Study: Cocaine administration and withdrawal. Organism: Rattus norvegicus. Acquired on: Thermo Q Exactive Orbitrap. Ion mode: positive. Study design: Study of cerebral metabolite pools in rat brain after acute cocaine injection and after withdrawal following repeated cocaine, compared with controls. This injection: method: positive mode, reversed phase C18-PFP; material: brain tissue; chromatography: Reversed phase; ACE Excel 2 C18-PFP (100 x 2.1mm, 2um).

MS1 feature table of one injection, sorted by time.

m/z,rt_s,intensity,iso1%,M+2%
469.9,266,2.6e4,-,-
175.0,266,5.0e4,-,-
635.3,266,3.1e4,45,-
485.0,267,1.1e5,-,-
982.1,267,9.6e4,-,-
486.3,267,5.7e4,-,-
642.3,267,5.0e4,-,-
634.7,267,4.6e4,-,-
467.8,267,4.5e4,-,-
480.8,267,3.9e4,39,-
472.2,267,3.7e4,-,-
984.2,267,3.4e4,-,-
476.4,267,3.3e4,-,-
992.7,267,2.9e4,-,-
982.8,267,7.4e4,-,-
970.8,267,4.6e4,-,-
842.9,267,4.4e4,-,-
496.0,268,9.2e4,-,-
655.4,268,7.7e4,28,27
497.2,268,5.9e4,51,-
839.8,268,5.0e4,-,-
971.1,268,4.5e4,-,-
487.4,268,3.7e4,44,-
491.8,268,3.2e4,-,-
483.1,268,3.0e4,-,-
845.4,268,2.5e4,-,-
909.8,268,2.5e4,-,-
195.2,268,6.7e4,-,-
508.4,268,3.8e4,-,-
86.6,268,3.3e4,-,-
947.8,268,3.0e4,-,-
850.5,268,3.0e4,-,-
492.5,268,2.9e4,-,-
493.9,268,2.9e4,-,-
951.8,268,9.3e4,54,-
670.0,268,8.9e4,-,-
946.3,268,8.2e4,40,-
507.0,268,8.1e4,-,-
944.1,268,7.3e4,59,-
995.6,268,5.3e4,54,-
938.1,268,5.0e4,64,-
933.1,268,4.7e4,-,-
964.3,268,4.6e4,-,-
770.3,268,4.0e4,37,-
967.7,268,4.0e4,-,-
957.5,268,4.0e4,-,-
876.1,268,3.5e4,-,-
962.2,268,2.7e4,-,-
664.2,268,2.6e4,-,-
290.2,269,7.5e4,-,-
851.3,269,6.1e4,56,20
939.7,269,4.0e4,76,-
973.4,269,4.0e4,-,-
889.9,269,3.9e4,-,-
967.1,269,3.7e4,-,-
291.3,269,3.3e4,-,-
819.9,269,3.2e4,-,-
775.6,269,3.0e4,-,-
919.6,269,2.9e4,-,-
876.8,269,1.1e5,-,-
187.0,269,1.0e5,-,-
873.1,269,9.4e4,48,-
878.5,269,8.7e4,62,-
883.5,269,6.9e4,82,-
204.1,269,6.5e4,-,-
810.7,269,6.0e4,-,-
870.4,269,6.0e4,-,-
808.9,269,5.9e4,-,-
885.0,269,5.3e4,-,-
517.8,269,5.1e4,-,-
892.3,269,5.1e4,-,-
932.5,269,4.5e4,-,-
806.1,269,4.1e4,-,-
519.4,269,3.9e4,46,30
944.8,269,3.8e4,-,-
505.1,269,3.8e4,-,-
899.7,269,3.6e4,-,-
880.6,269,3.5e4,67,-
791.2,269,3.3e4,55,-
513.3,269,3.1e4,-,-
969.6,269,2.7e4,-,-
797.8,270,1.0e5,57,-
886.3,270,7.3e4,90,-
809.6,270,6.3e4,-,-
877.0,270,6.0e4,-,-
819.3,270,6.0e4,60,-
818.4,270,4.6e4,-,-
880.1,270,4.5e4,43,-
891.2,270,3.5e4,-,-
529.1,270,9.2e4,-,-
872.6,270,7.2e4,-,-
283.7,270,5.8e4,-,-
699.2,270,5.8e4,-,-
466.6,270,3.9e4,-,-
524.6,270,3.9e4,-,-
463.9,270,2.9e4,-,-
515.8,270,2.7e4,-,-
530.4,270,2.7e4,-,-
325.4,270,2.7e4,-,-
687.7,270,2.7e4,-,-
838.1,270,2.5e4,-,-
247.2,271,1.2e5,20,-
256.9,271,1.1e5,-,-
464.9,271,9.0e4,-,-
838.8,271,3.1e4,-,-
930.2,271,2.6e4,-,-
387.3,271,2.5e4,-,-
714.0,271,7.1e4,-,-
531.3,271,6.3e4,25,-
255.2,271,5.7e4,-,-
527.0,271,5.6e4,-,-
541.1,271,5.5e4,-,-
535.8,271,5.3e4,37,-
434.0,271,4.3e4,-,-
258.0,271,4.0e4,-,-
450.0,271,3.8e4,-,-
384.2,271,3.1e4,-,-
284.0,271,2.8e4,-,-
208.2,271,1.1e5,-,-
210.2,271,1.1e5,-,-
231.1,271,6.8e4,-,-
551.2,271,6.1e4,-,-
522.9,271,5.5e4,-,-
268.1,271,4.0e4,-,-
448.4,271,2.8e4,-,-
317.2,271,2.6e4,-,-
300.2,271,2.5e4,-,-
533.9,272,5.0e4,-,-
433.1,272,4.6e4,-,-
552.4,272,4.6e4,-,-
539.6,272,3.2e4,-,-
546.7,272,3.0e4,-,-
389.3,272,2.8e4,-,-
224.1,272,3.8e4,-,-
544.7,272,3.7e4,-,-
933.9,272,3.5e4,-,-
553.4,272,3.4e4,-,-
562.1,273,8.9e4,-,-
743.4,273,5.2e4,-,-
549.2,273,3.2e4,-,-
970.3,273,3.2e4,-,-
249.2,273,2.8e4,-,-
573.1,273,8.7e4,38,-
903.0,273,5.6e4,-,-
568.6,273,4.8e4,-,-
564.7,273,4.2e4,36,-
993.5,273,3.1e4,-,-
560.1,274,3.6e4,-,-
575.5,274,3.5e4,38,-
758.1,274,3.4e4,-,-
315.2,274,2.5e4,-,-
895.0,274,1.1e5,42,-
584.2,274,7.6e4,-,-
331.0,274,5.2e4,-,-
579.8,274,4.8e4,-,-
239.1,274,4.6e4,-,-
330.0,274,4.4e4,-,-
907.0,274,3.0e4,-,-
314.4,274,2.8e4,-,-
992.4,274,2.8e4,-,-
936.1,274,2.8e4,-,-
331.8,274,2.7e4,-,-
895.5,274,1.3e5,42,-
192.2,274,1.2e5,19,-
889.6,274,1.0e5,-,-
897.6,274,6.3e4,13,-
822.0,274,5.6e4,-,-
911.5,274,5.4e4,-,-
910.5,274,4.7e4,-,-
261.2,274,4.2e4,-,-
835.0,274,3.4e4,-,-
596.5,274,3.0e4,-,-
901.3,274,2.9e4,-,-
595.8,275,5.9e4,-,-
833.2,275,4.6e4,65,-
902.1,275,4.4e4,-,-
827.4,275,4.2e4,-,-
591.8,275,3.9e4,-,-
898.1,275,3.6e4,-,-
586.4,275,3.6e4,-,-
908.5,275,3.1e4,81,-
813.1,275,2.7e4,-,-
914.0,275,2.7e4,-,-
605.9,275,6.0e4,-,-
597.2,275,4.6e4,-,-
863.1,275,3.7e4,-,-
802.1,275,2.8e4,-,-
926.4,276,4.5e4,69,-
92.5,276,3.4e4,-,-
617.0,276,7.2e4,39,-
211.3,276,4.6e4,-,-
492.0,276,2.6e4,-,-
993.3,277,7.0e4,-,-
870.0,277,5.6e4,-,-
971.4,277,4.4e4,-,-
488.7,277,4.1e4,-,-
498.7,277,3.7e4,36,-
616.0,277,2.6e4,-,-
817.6,277,4.5e4,-,-
640.3,277,3.4e4,-,-
